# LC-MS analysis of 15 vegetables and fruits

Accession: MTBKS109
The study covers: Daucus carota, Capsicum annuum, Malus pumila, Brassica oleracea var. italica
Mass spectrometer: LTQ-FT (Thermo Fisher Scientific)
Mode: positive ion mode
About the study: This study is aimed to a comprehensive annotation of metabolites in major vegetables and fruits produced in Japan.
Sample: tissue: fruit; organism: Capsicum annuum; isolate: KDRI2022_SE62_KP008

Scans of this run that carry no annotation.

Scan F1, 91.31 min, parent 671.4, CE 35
421.3=100.0  439.5=4.3  583.4=4.5  652.9=7.8  653.7=5.6

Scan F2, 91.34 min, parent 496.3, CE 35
184.0=36.0  478.4=100.0

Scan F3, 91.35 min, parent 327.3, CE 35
214.1=8.0  228.0=6.3  250.2=8.6  282.2=8.1  292.3=5.7  310.2=100.0

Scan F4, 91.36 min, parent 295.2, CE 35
277.1=100.0

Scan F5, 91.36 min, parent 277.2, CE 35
148.9=5.2  161.0=4.1  163.1=4.2  165.0=6.7  179.0=6.1  207.0=4.1  231.2=4.6  235.2=100.0  241.2=7.1  259.3=13.2

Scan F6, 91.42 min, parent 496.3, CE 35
184.0=35.1  478.4=100.0

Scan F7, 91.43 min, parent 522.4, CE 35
183.9=100.0  504.4=63.8

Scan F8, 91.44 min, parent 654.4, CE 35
283.4=4.6  373.2=70.1  383.2=14.2  389.3=4.3  401.2=6.0  619.1=4.1  635.5=100.0  636.5=79.1  637.6=6.3

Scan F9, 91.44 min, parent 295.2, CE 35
277.2=100.0

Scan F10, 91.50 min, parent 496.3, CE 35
183.9=33.9  478.3=100.0

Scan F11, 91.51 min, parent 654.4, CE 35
229.2=4.5  247.3=6.8  266.5=4.0  323.2=7.0  373.2=88.2  383.2=15.1  384.3=5.7  389.3=6.2  390.4=6.2  401.3=7.8  403.4=6.6  406.8=9.3  617.9=9.7  618.8=6.1  635.6=100.0  636.7=63.6

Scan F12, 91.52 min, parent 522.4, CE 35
184.1=100.0  504.4=67.8

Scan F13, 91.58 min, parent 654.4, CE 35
230.3=4.1  355.3=8.9  373.1=73.6  383.2=19.7  384.3=7.4  401.2=5.3  403.2=4.2  406.9=5.1  439.3=10.4  605.3=6.7  617.6=5.0  618.3=5.1  619.4=7.2  635.6=100.0  636.6=75.8

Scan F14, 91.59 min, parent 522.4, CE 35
184.0=100.0  504.4=83.4

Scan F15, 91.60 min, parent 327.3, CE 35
128.9=5.1  250.2=5.8  282.2=6.3  292.2=5.1  310.2=100.0

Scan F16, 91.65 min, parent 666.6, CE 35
218.4=31.0  287.3=50.5  308.3=23.0  328.3=17.7  365.2=19.4  399.2=84.4  401.3=22.2  409.3=35.7  420.5=18.6  469.0=38.4  479.1=37.8  492.3=21.0  535.3=100.0  548.3=34.5  554.3=27.3  579.3=20.8  606.4=63.0  609.4=25.8  610.3=84.4  617.3=42.8  619.9=27.6  623.2=31.4  630.5=63.2  631.7=47.9  636.7=20.0  643.1=50.0  648.3=46.9  649.9=74.2

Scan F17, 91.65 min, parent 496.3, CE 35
184.0=25.2  185.0=7.5  478.6=10.1  479.5=100.0

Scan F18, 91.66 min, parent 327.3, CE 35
214.1=4.6  250.2=6.4  282.2=7.7  310.2=100.0

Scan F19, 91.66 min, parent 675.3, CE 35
224.9=10.9  226.8=9.5  281.0=19.9  293.3=9.8  309.4=18.4  317.6=16.5  353.3=10.1  383.2=17.0  393.6=10.9  417.5=17.6  425.4=13.6  463.3=11.3  471.1=10.4  495.6=13.8  499.2=9.5  503.3=18.1  530.4=18.1  537.3=9.5  592.3=49.8  597.9=13.6  604.2=14.2  614.8=24.6  615.5=17.4  629.4=19.6  630.9=29.6  638.7=13.8  656.4=53.9  657.4=100.0

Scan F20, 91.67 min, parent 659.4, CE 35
287.2=5.9  395.3=100.0  409.7=5.5  413.1=8.7  613.2=5.3  640.7=6.4  641.5=11.2

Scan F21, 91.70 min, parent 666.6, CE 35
195.3=31.7  282.4=14.6  287.0=41.1  295.4=14.2  313.1=28.7  321.0=31.2  327.4=14.6  351.0=19.8  359.2=18.3  385.2=54.1  399.3=100.0  404.3=20.8  407.3=19.4  446.6=16.4  449.0=25.2  522.6=14.7  536.4=19.5  553.9=93.3  561.3=32.7  578.3=17.0  585.5=21.6  597.9=22.1  606.7=16.2  608.1=15.9  609.6=91.0  635.0=36.2  648.5=93.2  649.5=19.3

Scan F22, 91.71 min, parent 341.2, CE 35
169.0=4.8  173.0=5.2  305.3=5.9  323.3=100.0

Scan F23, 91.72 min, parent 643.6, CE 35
210.9=10.8  308.3=22.3  309.2=22.4  310.9=21.2  313.6=16.4  335.5=100.0  336.5=57.7  341.1=25.8  365.2=18.5  381.3=13.3  392.6=14.8  396.4=10.4  459.5=19.1  471.3=12.4  490.2=13.2  501.0=20.6  502.7=15.4  510.7=13.0  527.5=43.9  530.6=45.1  563.5=10.5  571.2=10.2  572.7=30.7  585.2=31.1  608.0=32.7  611.2=31.3  625.4=56.2  626.1=36.1

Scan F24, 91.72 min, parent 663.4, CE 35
495.3=7.8  551.3=39.5  607.3=100.0  645.3=4.1

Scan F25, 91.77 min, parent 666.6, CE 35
203.1=13.9  219.1=12.2  287.1=55.2  309.0=11.2  337.5=9.7  399.2=27.6  400.3=19.1  434.7=15.8  465.6=9.3  475.3=10.4  478.2=8.9  500.2=10.6  521.4=8.1  534.2=29.3  535.2=32.2  553.7=12.0  554.7=8.6  590.4=12.0  593.5=10.4  599.6=8.1  606.5=17.9  610.6=26.4  620.1=10.4  622.7=17.2  635.3=9.9  648.2=100.0  649.5=10.0  661.6=9.5

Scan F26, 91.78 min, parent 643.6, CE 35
257.3=19.4  325.2=30.2  335.5=87.2  336.5=100.0  356.9=20.5  370.6=35.2  379.4=12.0  381.4=24.0  384.2=11.0  428.2=16.1  443.5=16.3  461.4=17.8  469.2=45.9  509.7=11.7  529.4=29.8  579.8=21.9  582.4=22.7  583.5=33.9  585.5=30.6  589.3=20.4  594.5=12.7  599.3=14.5  605.5=14.1  607.4=30.8  608.2=17.8  615.2=14.0  625.3=80.2  626.6=15.6

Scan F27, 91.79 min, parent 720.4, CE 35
211.3=8.2  215.0=6.9  221.8=6.8  234.8=7.7  275.1=10.6  293.2=5.9  303.1=9.1  343.3=19.4  361.3=11.7  438.5=17.7  439.1=100.0  441.3=10.4  442.5=15.7  461.5=9.8  489.4=8.7  520.3=5.9  548.3=6.5  587.5=6.6  622.0=8.7  634.3=6.0  657.5=15.4  659.2=9.0  660.2=8.5  684.9=12.5  687.2=12.6  701.0=6.3  702.3=33.2  720.7=7.0

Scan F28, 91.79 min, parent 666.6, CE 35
204.7=10.2  239.0=12.7  270.7=10.9  287.1=100.0  325.5=17.7  334.1=16.8  386.1=11.1  393.1=10.5  415.0=16.4  418.4=16.5  429.1=12.9  439.4=11.0  443.3=24.2  453.1=23.9  468.7=16.9  477.4=27.1  535.1=72.5  565.2=11.7  608.2=10.6  611.1=15.2  616.6=10.8  620.8=14.3  622.2=17.4  623.4=10.6  625.5=10.3  635.5=19.2  649.0=19.7  649.6=85.7

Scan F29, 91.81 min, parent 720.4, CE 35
235.2=6.7  247.2=10.5  310.2=4.1  331.3=11.8  333.4=4.7  343.4=23.2  361.3=4.1  403.4=4.2  409.4=6.0  421.3=5.8  439.1=100.0  519.3=4.5  566.2=4.4  588.1=4.9  635.5=7.1  674.3=4.4  684.5=10.3  685.3=4.6  686.9=4.5  701.5=8.6  702.3=15.9

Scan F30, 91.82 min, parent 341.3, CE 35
247.3=8.6  305.3=6.4  323.2=100.0

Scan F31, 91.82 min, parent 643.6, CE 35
249.3=5.6  291.1=5.9  293.0=6.8  301.1=5.0  329.1=6.2  335.4=100.0  336.5=45.0  386.2=4.5  455.5=5.3  457.2=6.8  481.5=7.9  490.5=7.7  503.4=5.6  535.3=4.6  541.1=6.9  553.5=13.3  555.4=5.8  571.3=6.6  582.7=14.4  585.3=8.8  594.4=6.0  597.2=5.8  611.6=11.8  615.9=6.0  625.3=66.1  626.3=7.5  627.1=6.9  643.7=6.3

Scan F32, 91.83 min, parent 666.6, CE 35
257.3=10.6  277.1=14.6  287.1=51.9  287.9=9.9  326.3=11.4  335.9=8.0  343.0=13.8  351.2=23.0  381.2=9.7  382.1=8.1  387.2=21.5  393.2=8.5  397.9=11.6  400.4=10.4  415.6=13.1  435.0=11.6  445.3=10.0  487.0=20.5  535.1=89.7  537.5=9.8  575.2=15.7  579.4=14.2  607.3=20.4  621.3=23.5  629.6=11.0  631.3=21.0  644.2=16.0  649.3=100.0

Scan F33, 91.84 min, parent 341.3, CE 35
249.1=4.0  301.2=4.1  307.3=7.4  325.3=100.0

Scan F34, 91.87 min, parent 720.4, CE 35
214.9=4.0  235.2=8.6  251.0=4.5  282.4=4.4  315.3=4.2  331.3=4.0  343.2=29.4  361.1=17.7  439.1=100.0  475.0=4.0  492.3=6.1  545.3=5.8  643.4=4.3  645.5=9.2  657.5=4.3  676.8=5.1  683.8=6.1  684.5=9.4  701.4=5.0  703.3=9.7

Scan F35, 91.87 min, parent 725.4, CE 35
461.3=50.4  479.3=100.0  480.4=17.0  663.3=6.6  707.5=4.5

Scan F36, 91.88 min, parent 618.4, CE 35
197.1=13.3  209.2=16.6  225.1=29.2  233.1=17.6  235.1=11.8  249.2=15.9  255.2=11.7  265.0=12.1  274.5=12.5  275.2=10.3  282.3=13.9  299.4=10.7  323.7=12.9  337.5=17.9  347.3=11.4  361.4=11.2  379.3=10.1  383.4=13.1  399.4=17.4  414.1=21.1  479.0=12.8  490.5=13.6  501.2=13.6  564.7=14.5  572.2=25.1  582.2=51.3  600.2=60.2  601.2=100.0

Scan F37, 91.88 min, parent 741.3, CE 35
226.8=27.6  333.4=18.7  335.4=32.8  345.2=14.8  397.5=15.3  409.6=14.2  411.1=50.0  470.8=17.7  479.2=24.4  493.4=52.2  528.1=14.0  549.2=30.2  553.3=19.3  561.3=42.8  563.1=24.3  566.3=24.7  599.8=36.1  637.4=15.8  652.0=20.9  656.1=14.3  677.6=22.6  680.9=21.8  681.7=24.3  694.4=42.3  714.2=16.6  721.8=15.8  722.7=58.9  723.4=100.0

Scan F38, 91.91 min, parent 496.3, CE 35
184.0=37.4  478.4=100.0

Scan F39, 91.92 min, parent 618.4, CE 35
196.8=13.6  209.2=15.9  221.2=28.9  233.1=24.1  251.0=12.5  259.2=17.8  270.1=21.8  287.2=15.3  291.1=13.9  298.1=16.0  299.3=22.6  319.2=14.6  325.3=14.6  327.5=13.0  334.2=13.0  349.4=13.0  365.1=18.5  371.5=19.0  379.5=14.8  383.4=22.5  390.8=13.2  396.5=12.7  490.5=22.4  582.4=92.9  585.6=12.7  599.7=25.2  600.4=100.0  601.5=43.1

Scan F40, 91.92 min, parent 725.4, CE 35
287.0=5.1  389.2=4.2  461.2=48.7  462.3=5.6  479.3=100.0  480.4=8.5  663.4=6.5

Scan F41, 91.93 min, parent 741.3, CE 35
311.2=18.3  356.4=18.4  370.3=20.9  384.9=19.5  403.1=51.4  433.3=20.8  453.4=19.5  467.3=15.9  470.6=32.0  515.2=17.6  523.0=21.9  532.3=31.6  549.5=37.3  566.3=42.3  586.3=23.9  607.7=18.3  609.4=16.2  619.2=22.8  637.3=23.9  643.3=17.4  655.5=35.1  666.9=23.3  679.6=17.4  680.4=28.2  682.4=27.3  705.5=31.3  722.4=92.1  723.4=100.0

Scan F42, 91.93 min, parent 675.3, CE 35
249.1=15.6  271.1=13.3  295.4=27.7  299.5=18.1  339.0=22.7  341.3=26.9  370.3=19.3  397.2=17.3  440.7=19.4  455.5=14.6  459.4=19.5  477.4=13.0  503.2=29.6  545.4=64.4  586.3=26.8  587.3=22.0  588.5=13.9  607.1=13.6  615.7=18.7  629.3=33.5  630.2=17.0  637.7=25.2  638.9=23.1  645.3=14.0  647.3=13.6  656.5=100.0  657.5=97.6  658.4=42.9

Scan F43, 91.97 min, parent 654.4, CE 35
265.4=5.0  383.2=8.2  384.2=5.5  387.2=76.6  389.3=4.1  401.1=4.2  407.0=8.3  471.1=6.5  618.9=4.9  635.5=100.0  636.6=52.8

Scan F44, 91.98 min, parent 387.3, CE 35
108.9=9.0  111.0=5.1  119.0=6.0  126.9=55.8  132.8=7.2  134.9=45.0  144.9=100.0  150.9=10.8  182.8=5.7  206.9=6.0  223.1=8.6  225.1=7.4  240.8=4.7  243.2=45.0  255.1=7.4  275.4=4.7  299.1=5.0  303.3=4.7  313.2=6.5  321.3=52.1  351.2=7.9  368.7=23.3  369.3=75.8

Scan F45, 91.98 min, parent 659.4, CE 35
273.1=8.7  409.3=100.0  641.4=5.7

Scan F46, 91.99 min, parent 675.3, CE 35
221.1=26.2  253.4=11.7  268.3=20.5  278.3=13.9  282.9=13.4  311.4=10.3  326.3=10.2  353.1=21.8  361.1=20.2  368.0=12.3  404.8=11.8  406.7=24.9  430.2=13.4  461.4=13.9  475.4=19.8  503.1=10.7  537.3=12.0  541.7=17.0  575.3=12.4  583.3=16.8  601.4=12.9  610.9=21.8  616.5=31.1  630.7=24.0  634.0=10.9  641.1=12.0  656.6=100.0  657.4=69.5

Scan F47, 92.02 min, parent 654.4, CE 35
351.4=4.2  369.3=4.2  383.4=9.4  384.4=4.9  387.2=100.0  389.4=4.9  401.4=5.7  619.2=11.2  635.6=69.4  636.5=50.7

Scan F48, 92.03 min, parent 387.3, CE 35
111.0=6.9  118.5=4.4  123.1=4.5  125.0=4.8  126.9=74.6  128.7=5.2  132.8=10.8  135.0=45.6  137.0=4.9  144.9=100.0  151.0=10.1  207.0=6.9  223.2=11.8  225.2=10.2  243.1=60.2  255.0=8.7  303.3=7.7  321.2=75.2  325.6=5.7  345.8=4.1  351.2=9.2  356.1=5.0  368.6=21.4  369.3=55.2  370.4=6.5

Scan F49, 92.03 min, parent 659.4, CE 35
409.3=100.0  427.2=4.7

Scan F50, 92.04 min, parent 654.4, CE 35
233.0=4.1  372.5=4.6  387.2=29.2  388.2=65.1  401.7=4.1  409.3=5.8  435.3=5.1  458.7=4.2  490.8=4.3  508.4=11.1  597.2=7.9  598.7=5.1  601.5=5.6  619.7=13.0  636.5=90.1  637.5=100.0  638.4=4.5

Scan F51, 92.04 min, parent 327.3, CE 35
214.1=4.5  228.2=4.1  250.3=4.2  282.2=4.4  310.2=100.0
